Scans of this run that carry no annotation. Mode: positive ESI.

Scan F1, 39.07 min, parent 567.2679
masses = np.array([565.3705,565.2808,430.9111,313.1300,294.9411,227.9581,226.9942,226.9511,158.9648,149.0356])
heights = np.array([69,82,62,40,64,57,40,1000,538,44])

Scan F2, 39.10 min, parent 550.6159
masses = np.array([548.5915,547.3823,547.2075,543.5597,493.5100,486.1213,485.1154,482.2849,481.2507,461.2698,408.2818,407.2809,396.2237,357.1896,347.2071,345.2314,338.1707,298.3429,297.3489,226.9561,213.0655,211.1292,187.0540,180.1480,169.0463,165.0908,153.1242,148.0903,147.0758,135.1132,133.0846,115.9673])
heights = np.array([86,81,86,130,108,173,119,97,184,113,146,535,124,1000,108,103,119,124,151,108,108,616,205,124,86,103,119,130,108,108,108,124])

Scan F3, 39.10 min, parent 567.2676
masses = np.array([565.3715,565.2713,423.1940,362.9298,333.1944,299.9260,298.3613,294.9361,292.9627,227.9573,227.2038,226.9511,159.9603,158.9647,147.0492,145.0524,90.9802])
heights = np.array([96,42,47,68,49,45,56,70,45,115,49,1000,52,573,47,47,131])

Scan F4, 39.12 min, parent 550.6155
masses = np.array([548.3307,482.2665,481.2621,470.3156,463.3345,408.2726,407.3231,407.2772,358.1880,357.1903,355.0798,344.2289,343.2235,298.3524,212.1318,211.1344,209.0501,198.9827,195.1225,154.1321])
heights = np.array([141,141,178,148,148,237,163,1000,156,771,141,133,104,126,141,474,222,163,200,141])

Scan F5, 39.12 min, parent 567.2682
masses = np.array([565.2811,549.7332,294.9334,252.1765,251.1198,227.9528,226.9507,221.9741,160.8694,159.9653,158.9639])
heights = np.array([75,42,77,48,44,110,1000,42,42,46,547])

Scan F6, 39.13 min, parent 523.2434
masses = np.array([521.3440,521.2607,521.2147,520.8498,520.3983,519.3442,453.2310,400.1873,351.1864,345.1315,249.0696,226.9472,196.0374,177.0905,152.0827,148.0539,123.0446,105.0327])
heights = np.array([901,475,1000,377,295,393,410,311,328,311,393,311,311,377,377,360,328,311])

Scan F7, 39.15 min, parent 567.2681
masses = np.array([565.3627,564.6414,532.3486,311.2496,294.9420,227.9580,227.2099,226.9537,185.1976,158.9651])
heights = np.array([79,45,40,47,97,79,45,1000,51,500])

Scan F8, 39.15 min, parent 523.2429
masses = np.array([521.3483,521.2119,518.7242,464.2256,399.1714,354.3350,283.2665,281.1754,259.1200,177.0905,129.9856,123.0441,105.0369])
heights = np.array([441,1000,373,356,491,356,373,339,390,695,373,390,424])

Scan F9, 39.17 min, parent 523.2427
masses = np.array([521.4043,521.3448,521.2547,521.2142,477.2845,463.2966,447.4281,344.2497,319.2182,298.2756,226.9485,195.0034,181.0834,177.0905,123.0463])
heights = np.array([286,393,333,1000,333,238,274,321,226,274,238,226,262,1000,298])

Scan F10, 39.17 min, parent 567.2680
masses = np.array([563.4220,556.8478,315.2199,297.2257,252.9668,228.9554,227.9578,226.9532,179.8067,159.9698,158.9655])
heights = np.array([46,42,49,46,66,49,53,1000,53,44,436])

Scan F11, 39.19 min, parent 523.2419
masses = np.array([521.3450,521.2191,521.1629,309.2081,301.0633,288.1935,251.1954,177.0905])
heights = np.array([350,1000,154,122,163,179,163,732])

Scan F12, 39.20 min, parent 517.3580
masses = np.array([515.3552,497.2818,305.1655,298.2683,287.1701,177.0918,175.0418,145.0661,128.9538,117.0898,117.0726,116.0829,106.9487])
heights = np.array([698,197,263,276,368,1000,290,290,303,290,263,250,250])

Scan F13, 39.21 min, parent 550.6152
masses = np.array([548.9286,548.8755,548.7917,548.6210,536.2962,525.3474,519.3270,486.3577,486.1144,481.2686,446.7925,407.2736,377.3022,346.2405,299.3475,298.3466,293.1565,289.1834,271.2026,249.1072,209.0443,196.9711,185.9938,172.1051,122.1017])
heights = np.array([227,348,288,273,318,318,273,288,348,1000,348,288,318,303,318,560,303,288,333,288,212,288,303,288,364])

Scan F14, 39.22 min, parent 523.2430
masses = np.array([521.3547,521.2109,521.1038,519.8472,468.2910,399.1815,385.1718,379.1778,363.1887,320.8718,301.0598,298.2751,178.0961,153.0577,148.0490])
heights = np.array([630,1000,239,228,207,359,207,207,228,207,217,207,207,359,315])

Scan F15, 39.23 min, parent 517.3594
masses = np.array([515.3461,448.3327,246.0349,199.9599,195.1058,190.0947,177.1028,147.0461,140.1374,133.0822])
heights = np.array([1000,741,704,704,778,704,815,593,704,741])

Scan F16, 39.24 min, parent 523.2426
masses = np.array([521.3432,521.2814,521.2141,520.3755,483.3809,399.1859,298.9180,288.1904,284.9053,260.1625,252.8785,177.0904,155.0123,149.0501,105.0369])
heights = np.array([182,307,625,352,227,420,227,227,284,205,239,1000,250,239,330])

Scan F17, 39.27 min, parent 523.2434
masses = np.array([521.3327,521.2579,521.2129,484.3524,421.2171,351.2169,182.0534,178.0911,177.0920,168.9869])
heights = np.array([634,537,1000,244,317,232,244,244,317,268])

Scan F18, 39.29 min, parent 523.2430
masses = np.array([521.3416,521.2102,402.2907,385.2581,321.2498,291.2297,184.8893,177.0912,169.0721,105.0308])
heights = np.array([176,1000,213,213,176,176,213,426,176,176])

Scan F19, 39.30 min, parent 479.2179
masses = np.array([477.5494,477.3930,477.3128,477.2288,476.7979,476.2771,463.3777,441.3035,409.2480,357.0851,355.0657,343.2321,341.0217,326.1617,301.0720,300.0678,299.0612,297.0912,285.0125,283.0256,282.0536,281.0508,266.9952,227.0421,226.0418,225.0426,224.0586,223.0648,207.0285,167.0537,149.0428])
heights = np.array([233,267,733,372,233,233,233,361,267,267,174,244,244,256,186,639,1000,256,267,244,198,500,419,256,256,639,174,919,396,221,407])

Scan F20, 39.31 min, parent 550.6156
masses = np.array([548.6041,547.1436,487.1074,486.1100,485.1191,482.2685,481.2589,481.2228,298.3484,295.1307,286.1749,221.0594,209.0441,198.9741,177.0863,158.9607,140.0714])
heights = np.array([1000,606,454,606,636,575,818,575,515,636,606,697,697,606,606,758,606])

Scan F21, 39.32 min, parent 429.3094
masses = np.array([427.4028,427.3067,427.2760,368.3068,311.2917,273.0260,227.0356,226.9548,167.0508,165.1289,159.9727,158.9629,133.0490,90.9750])
heights = np.array([120,154,103,126,177,109,109,131,120,109,120,1000,109,217])

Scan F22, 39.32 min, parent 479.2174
masses = np.array([477.3090,477.2209,476.3542,453.9250,441.2868,378.1908,371.2242,356.0603,355.0714,343.2157,301.0644,300.0621,299.0638,288.0178,285.0122,284.1803,282.0558,281.0533,267.0012,244.1762,225.0456,224.0730,223.0637,207.0295,167.0549,153.0010,149.0474,120.9749])
heights = np.array([231,185,120,167,139,204,194,176,296,157,167,463,1000,194,389,176,380,139,259,213,509,130,778,426,222,204,231,259])

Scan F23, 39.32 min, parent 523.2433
masses = np.array([521.3444,521.2124,399.1791,314.1046,221.1156,179.0631,177.0921,153.0379,145.1000])
heights = np.array([723,1000,296,389,352,371,778,445,371])

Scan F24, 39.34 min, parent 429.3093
masses = np.array([427.3185,311.2935,309.2814,296.3106,261.1240,226.9509,184.0707,158.9646,149.0443,140.1468,133.0478,90.9806])
heights = np.array([82,124,118,118,112,406,112,1000,218,159,118,129])

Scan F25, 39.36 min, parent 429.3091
masses = np.array([427.4523,427.3680,427.3191,427.2714,412.4436,324.2645,319.2213,311.2973,299.1653,273.0284,226.9503,220.1411,189.1036,181.1046,167.0569,158.9643,149.0441,137.1291,133.0488,90.9771])
heights = np.array([57,81,134,69,85,110,89,65,77,77,276,89,94,77,69,1000,150,77,85,85])

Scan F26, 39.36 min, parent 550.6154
masses = np.array([548.6107,548.5233,548.0468,547.3616,486.1267,485.1102,481.2690,461.2695,373.2232,270.2506,196.1209,106.9570])
heights = np.array([404,298,489,362,511,851,1000,468,447,404,404,404])

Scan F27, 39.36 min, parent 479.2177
masses = np.array([477.4316,477.3152,477.2338,476.3460,441.2956,389.3116,372.1830,356.0752,355.0773,343.2380,301.0519,300.0636,299.0639,286.0137,285.0202,281.0528,278.1493,277.1156,228.9973,226.0388,225.0424,224.0607,223.0609,209.0300,207.0364,173.0140,171.0139,169.0435,167.0506,153.0061])
heights = np.array([211,147,119,193,138,183,174,128,266,165,147,340,890,202,156,514,211,174,174,128,1000,165,679,174,128,156,340,183,183,211])

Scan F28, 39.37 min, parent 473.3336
masses = np.array([471.3357,462.2095,459.2944,439.3302,429.2775,363.9660,305.1551,239.0890,234.1281,223.1161,213.1379,200.9491,195.0947,195.0031,189.0964,181.1206,171.0139,165.0601,155.0122,139.0052,137.0084,135.0026,133.0877,122.0183,121.0122,108.0868])
heights = np.array([266,406,297,313,360,344,313,297,390,313,328,313,313,297,360,328,344,328,360,313,734,1000,390,344,297,344])

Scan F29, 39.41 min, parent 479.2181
masses = np.array([477.3145,477.2346,476.3263,441.2981,417.2270,411.8306,409.3366,343.2262,342.0249,312.0612,301.0655,299.0591,282.0480,281.0548,225.0409,223.0639,210.0261,133.0136])
heights = np.array([471,1000,510,510,412,431,412,314,471,490,353,255,333,745,726,666,431,451])

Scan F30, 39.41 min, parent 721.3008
masses = np.array([685.4104,681.4741,654.3490,652.5649,599.2742,520.2878,455.2301,432.0757,430.9146,400.1998,399.1736,378.9035,377.1951,362.9291,357.0797,283.0224,279.2683,244.9208,242.9307,226.9568,225.0511,200.9512,185.0744,184.0749,181.8012,179.1008,177.0923,174.9447,167.0640,158.9688,93.0160])
heights = np.array([157,101,132,151,101,138,119,145,113,145,88,138,132,126,101,119,94,94,421,101,138,126,126,1000,157,145,371,132,126,94,145])

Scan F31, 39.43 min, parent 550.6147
masses = np.array([547.3701,482.2671,481.2632,418.3326,408.2877,407.2798,383.2043,313.1757,298.3437,295.1315,277.1590,260.9092,242.9263,237.1447,210.0521,209.0482,127.1472])
heights = np.array([312,297,641,297,203,297,672,297,375,312,297,297,297,1000,328,344,375])

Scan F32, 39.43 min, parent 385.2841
masses = np.array([383.2726,383.0836,361.2064,347.2499,342.1022,324.3328,319.2111,317.2073,273.0300,267.2521,202.9745,183.0124,133.0884])
heights = np.array([727,955,863,773,909,727,1000,818,1000,863,955,955,1000])

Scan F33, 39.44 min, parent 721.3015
masses = np.array([719.5634,681.4700,599.2809,498.9014,430.9276,399.1822,379.9100,378.8941,312.0437,266.2551,245.9418,242.9193,226.9521,221.9329,185.0784,184.0748,184.0333,177.0896,164.0061,158.9600,146.0024,120.9665,115.0762,95.0851])
heights = np.array([56,60,120,84,76,76,52,72,84,76,80,145,177,88,116,1000,84,104,169,72,169,120,76,76])

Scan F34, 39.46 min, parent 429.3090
masses = np.array([427.3516,427.3100,398.6693,372.2175,311.2995,295.0867,274.0322,273.0395,229.1891,226.9530,176.9781,159.9653,158.9633,150.0518,149.0427,145.0714,133.0479,90.9761])
heights = np.array([75,70,103,122,70,89,70,89,89,413,103,89,1000,188,183,99,117,211])

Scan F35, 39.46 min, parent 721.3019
masses = np.array([719.5213,681.4769,670.0051,599.2632,579.5350,437.2987,404.9248,378.9011,370.1642,362.9225,359.2133,353.2276,345.1455,339.2867,315.0042,259.1582,242.9233,226.9729,226.9462,210.1210,185.0757,184.0736,178.0970,177.0910,164.0073,159.1089,158.9639,120.9663,99.0458])
heights = np.array([89,161,99,73,109,109,83,73,104,68,104,115,99,109,141,109,109,120,94,120,120,1000,120,266,177,115,141,109,104])

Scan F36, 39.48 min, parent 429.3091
masses = np.array([427.7009,427.3241,427.2675,427.2361,359.2094,312.3031,311.2881,270.1851,264.2694,260.1716,249.1573,245.0627,226.9524,168.0598,158.9644,137.1290,133.0470,113.0649,90.9764])
heights = np.array([184,204,92,99,151,263,99,125,191,125,158,132,322,138,1000,158,197,151,211])

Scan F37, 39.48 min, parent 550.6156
masses = np.array([548.2560,481.2574,412.2173,407.2740,344.1236,307.1590,299.0600,298.3484,293.1360,268.3058,216.9957,209.0502])
heights = np.array([1000,757,514,784,541,514,406,838,622,595,514,892])

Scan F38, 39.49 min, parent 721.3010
masses = np.array([704.9375,699.8522,681.3340,579.5317,504.4089,473.9144,472.9063,430.9132,421.2358,357.2036,353.2611,339.2879,336.9502,270.9789,265.9611,242.9264,226.9503,185.0832,184.0738,177.0916,164.0067,98.9805])
heights = np.array([110,121,116,98,110,121,150,197,104,139,116,81,121,266,139,92,87,208,1000,98,202,133])

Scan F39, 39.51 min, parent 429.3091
masses = np.array([427.3051,427.2641,317.1367,315.1628,312.3170,311.2986,309.3023,309.2778,260.1641,257.0942,226.9477,203.1242,189.1663,167.0569,158.9640,133.0476,90.9771])
heights = np.array([212,118,112,112,118,88,112,218,159,118,200,135,124,171,1000,124,259])

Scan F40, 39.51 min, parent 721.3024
masses = np.array([717.4781,681.4791,669.1812,599.2753,579.5103,563.4349,409.2875,378.1870,362.9331,329.3072,294.9385,280.9949,270.9832,265.9634,242.9259,226.9495,200.9522,185.0721,184.0741,177.0922,175.9399,174.9364,111.0443,98.9864])
heights = np.array([116,152,134,110,122,116,116,134,116,116,116,116,104,91,91,421,91,134,1000,293,134,122,152,140])

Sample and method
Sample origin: Pseudomonas aeruginosa
Mass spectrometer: maXis
Preparation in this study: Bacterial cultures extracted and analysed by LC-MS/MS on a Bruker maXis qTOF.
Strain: PAO1
Genotype: wild type
Treatment: phenazine-1-carboxamide
Data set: Paeruginosa PAO1 - PhzF2 metabolomics
